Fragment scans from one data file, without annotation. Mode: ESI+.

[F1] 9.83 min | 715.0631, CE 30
287.044:16 285.048:16 229.137:44 229.135:100 229.130:88 229.121:30 229.118:18

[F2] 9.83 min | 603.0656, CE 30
229.130:100

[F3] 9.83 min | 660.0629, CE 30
229.130:100 229.111:15

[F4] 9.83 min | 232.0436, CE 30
229.130:100 174.128:10

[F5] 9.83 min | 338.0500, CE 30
229.135:39 229.130:100

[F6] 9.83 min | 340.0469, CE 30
323.207:26 229.134:100

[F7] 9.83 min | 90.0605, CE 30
72.081:100 44.049:15

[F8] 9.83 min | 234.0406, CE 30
229.141:24 229.137:48 229.130:91 229.127:100 229.124:79 229.121:31

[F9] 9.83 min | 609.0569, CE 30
229.130:100 229.113:17

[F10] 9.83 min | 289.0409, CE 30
229.130:100

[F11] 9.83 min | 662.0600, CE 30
229.147:20 229.130:100 229.104:8

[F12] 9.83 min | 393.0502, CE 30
229.135:100

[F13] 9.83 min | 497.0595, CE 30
229.139:39 229.136:54 229.130:100 229.126:77 229.123:66 229.119:17

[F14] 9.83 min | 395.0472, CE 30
229.130:100 229.124:63

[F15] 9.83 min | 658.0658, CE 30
229.136:83 229.130:100

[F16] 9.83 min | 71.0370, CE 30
56.049:100 44.049:37 42.034:85

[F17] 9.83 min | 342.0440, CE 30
229.140:46 229.123:100

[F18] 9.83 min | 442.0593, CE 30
229.127:100

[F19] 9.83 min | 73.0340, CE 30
56.049:100

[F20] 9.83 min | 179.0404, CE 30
132.081:100

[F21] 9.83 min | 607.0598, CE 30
229.130:100

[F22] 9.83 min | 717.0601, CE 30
287.044:10 229.130:100 229.124:62 229.098:8

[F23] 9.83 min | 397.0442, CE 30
229.130:100

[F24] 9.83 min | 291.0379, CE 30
229.140:33 229.124:100

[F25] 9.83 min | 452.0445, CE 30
229.133:79 229.130:100

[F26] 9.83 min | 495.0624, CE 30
229.138:55 229.130:100

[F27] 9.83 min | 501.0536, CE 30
229.133:100

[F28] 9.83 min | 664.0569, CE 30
229.168:14 229.150:20 229.138:71 229.127:100 229.121:25 229.116:43 229.097:15

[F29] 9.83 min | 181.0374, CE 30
181.122:22 181.097:19 181.076:22 180.904:100

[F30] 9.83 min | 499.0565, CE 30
229.130:100 229.123:66 105.070:17

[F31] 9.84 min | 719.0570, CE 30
229.130:100 229.114:24

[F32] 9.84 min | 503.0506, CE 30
229.130:100

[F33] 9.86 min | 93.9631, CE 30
94.065:100

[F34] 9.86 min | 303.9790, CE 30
229.130:100 229.127:27 91.054:16

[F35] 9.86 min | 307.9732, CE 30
229.140:17 229.130:100 84.081:13

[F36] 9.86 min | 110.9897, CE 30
70.065:100

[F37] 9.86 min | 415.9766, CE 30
229.134:100 229.118:17

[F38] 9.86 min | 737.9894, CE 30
229.142:15 229.126:100

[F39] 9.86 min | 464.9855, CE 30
229.135:100 229.114:32

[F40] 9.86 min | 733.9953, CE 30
360.977:13 358.979:22 307.974:19 305.977:25 303.980:12 229.130:100 110.990:9 108.993:27 91.966:32

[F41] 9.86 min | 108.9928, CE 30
67.054:100

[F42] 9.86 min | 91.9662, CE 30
65.026:33 59.049:12 52.018:100 42.034:54

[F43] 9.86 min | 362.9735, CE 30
229.140:31 229.134:82 229.130:100 229.124:80 229.120:21 212.852:12

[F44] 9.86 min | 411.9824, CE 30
229.141:19 229.137:34 229.133:100 229.129:67 229.121:23 229.117:16

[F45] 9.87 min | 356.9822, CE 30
229.130:100 108.993:12 91.966:10

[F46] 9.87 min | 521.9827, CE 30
229.134:100

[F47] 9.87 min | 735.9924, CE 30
360.977:15 307.973:11 305.977:14 229.134:52 229.130:100 108.993:10 91.966:13

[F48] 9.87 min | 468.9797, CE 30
229.145:54 229.123:92 112.896:100

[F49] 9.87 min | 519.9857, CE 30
229.139:53 229.123:100

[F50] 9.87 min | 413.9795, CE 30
229.135:100 229.127:97

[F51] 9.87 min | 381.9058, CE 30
229.130:100 131.920:8 129.922:13 114.893:34 112.896:58

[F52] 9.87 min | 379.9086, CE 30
229.136:69 229.130:100 129.922:10 114.893:18 112.896:62

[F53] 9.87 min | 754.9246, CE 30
381.906:29 379.909:34 326.906:35 229.136:68 229.130:100 229.126:84 229.120:25 129.922:54 114.893:25 112.896:57

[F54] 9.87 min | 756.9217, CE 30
229.141:23 229.125:100

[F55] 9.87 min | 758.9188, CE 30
229.153:15 229.132:99 229.130:100 229.110:21 229.095:14

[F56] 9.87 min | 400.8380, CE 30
241.830:8 229.141:20 229.134:100 229.125:93 229.118:17 188.826:23 186.828:37 114.893:10 112.896:32

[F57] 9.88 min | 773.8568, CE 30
400.838:42 398.840:20 347.835:33 345.838:25 241.829:26 239.831:37 229.130:63 229.127:30 188.826:52 186.828:100

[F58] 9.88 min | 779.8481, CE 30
402.836:23 349.833:27 229.136:100 229.120:45 190.823:25 188.826:52 186.829:29

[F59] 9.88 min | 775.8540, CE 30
402.836:37 400.838:39 349.832:29 347.835:41 241.829:34 229.138:31 229.134:55 229.130:61 188.826:100 186.828:94

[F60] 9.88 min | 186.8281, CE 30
112.896:100

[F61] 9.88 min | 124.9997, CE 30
125.000:100 81.045:54

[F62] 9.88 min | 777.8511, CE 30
229.130:100

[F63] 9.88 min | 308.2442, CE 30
308.245:100 229.126:21 180.149:15 153.139:14 84.081:54

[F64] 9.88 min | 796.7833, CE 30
423.765:33 421.768:33 370.762:20 368.764:32 366.767:10 264.755:33 262.758:100 260.761:71 229.134:27 112.896:14

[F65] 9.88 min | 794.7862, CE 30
423.765:21 421.767:44 419.771:18 370.762:11 368.764:37 366.767:19 264.755:12 262.758:90 260.761:100 112.896:18

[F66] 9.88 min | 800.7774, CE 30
425.762:13 423.766:17 264.756:28 262.758:36 229.152:14 229.138:73 229.135:100 229.122:78 229.115:36 229.100:15

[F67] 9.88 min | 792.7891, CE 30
262.758:38 260.761:54 229.127:100

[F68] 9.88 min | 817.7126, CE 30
444.694:40 442.697:32 389.694:25 338.688:48 336.691:100 334.693:44 262.758:37 260.761:25 229.133:22 229.127:25

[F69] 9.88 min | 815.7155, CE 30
444.694:24 442.697:49 440.700:19 389.694:31 338.688:21 336.691:100 334.693:80 262.758:31 260.761:43 229.128:31

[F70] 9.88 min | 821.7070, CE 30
446.691:42 444.694:42 391.691:28 340.685:53 338.688:100 336.691:75 264.755:36 262.758:36 229.138:31 229.121:28

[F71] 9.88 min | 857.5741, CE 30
484.556:11 229.160:10 229.147:18 229.128:100 229.110:14 229.095:10

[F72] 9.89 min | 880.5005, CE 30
666.495:11 613.486:11 560.486:16 558.489:9 229.136:100 229.120:37 112.896:14

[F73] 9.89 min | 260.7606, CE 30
229.130:5 112.896:100

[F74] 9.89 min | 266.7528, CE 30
229.127:100 116.891:27 114.893:49

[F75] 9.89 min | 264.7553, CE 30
229.139:8 229.133:16 229.130:13 229.126:27 229.122:10 116.891:16 114.893:100 112.896:62

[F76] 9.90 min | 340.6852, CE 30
266.754:11 264.756:14 229.137:54 229.130:100 229.122:52 116.891:14 114.893:40 112.896:24

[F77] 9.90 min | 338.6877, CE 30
338.688:6 264.755:44 262.758:33 229.133:6 229.130:8 229.126:5 188.826:6 116.891:8 114.893:99 112.896:100

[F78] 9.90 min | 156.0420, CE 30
156.042:100 111.092:41 58.065:30

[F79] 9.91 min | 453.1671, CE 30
453.168:100 229.134:64

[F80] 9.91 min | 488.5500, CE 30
338.688:19 264.756:12 229.138:48 229.130:100 229.121:44 114.893:24 112.896:33

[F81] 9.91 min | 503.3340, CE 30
503.335:100 229.125:13

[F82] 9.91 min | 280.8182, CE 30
229.139:7 229.138:14 229.134:20 229.130:24 229.123:15 229.121:9 196.857:7 122.924:10 112.896:100

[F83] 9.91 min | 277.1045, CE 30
277.105:100 275.129:18 229.134:58 229.131:26 229.123:17 229.119:17

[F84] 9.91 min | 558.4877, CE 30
229.130:91 112.896:100

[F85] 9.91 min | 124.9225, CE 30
124.923:54 81.045:37 40.961:100

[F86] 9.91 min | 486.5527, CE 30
338.688:32 336.691:36 262.758:21 229.136:18 229.134:27 229.130:46 229.126:24 229.122:15 114.893:43 112.896:100

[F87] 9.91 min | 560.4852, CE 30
486.551:13 262.758:13 229.135:59 229.127:100 114.893:27 112.896:63

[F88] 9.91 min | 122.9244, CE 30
122.924:100 96.044:11 81.070:6 80.049:37

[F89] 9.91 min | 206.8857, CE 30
122.924:100 89.060:5

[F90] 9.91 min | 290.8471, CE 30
229.140:9 229.137:21 229.135:29 229.130:38 229.126:34 229.121:16 206.886:58 122.924:100

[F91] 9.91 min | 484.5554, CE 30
336.691:43 334.693:20 262.758:16 260.761:15 229.130:91 114.893:22 112.896:100

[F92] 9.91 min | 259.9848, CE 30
259.985:20 229.141:18 229.130:100 229.125:81 200.911:38

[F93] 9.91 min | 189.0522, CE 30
189.052:100 112.896:46

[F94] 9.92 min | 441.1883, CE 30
441.188:27 229.130:100

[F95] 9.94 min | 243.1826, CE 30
243.183:100 229.139:20 229.134:38 229.130:34 229.123:31 202.107:13 193.139:19 123.117:17 102.091:46

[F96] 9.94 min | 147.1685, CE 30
123.964:22 86.060:100 73.084:9 72.081:11

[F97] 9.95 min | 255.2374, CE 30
255.235:48 229.137:50 85.084:46 84.081:100

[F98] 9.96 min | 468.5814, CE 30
283.175:27 229.135:100 229.119:21 114.893:25 112.896:59 89.060:20

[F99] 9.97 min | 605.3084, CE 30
605.306:55 363.290:33 229.133:100 155.011:31 98.984:30
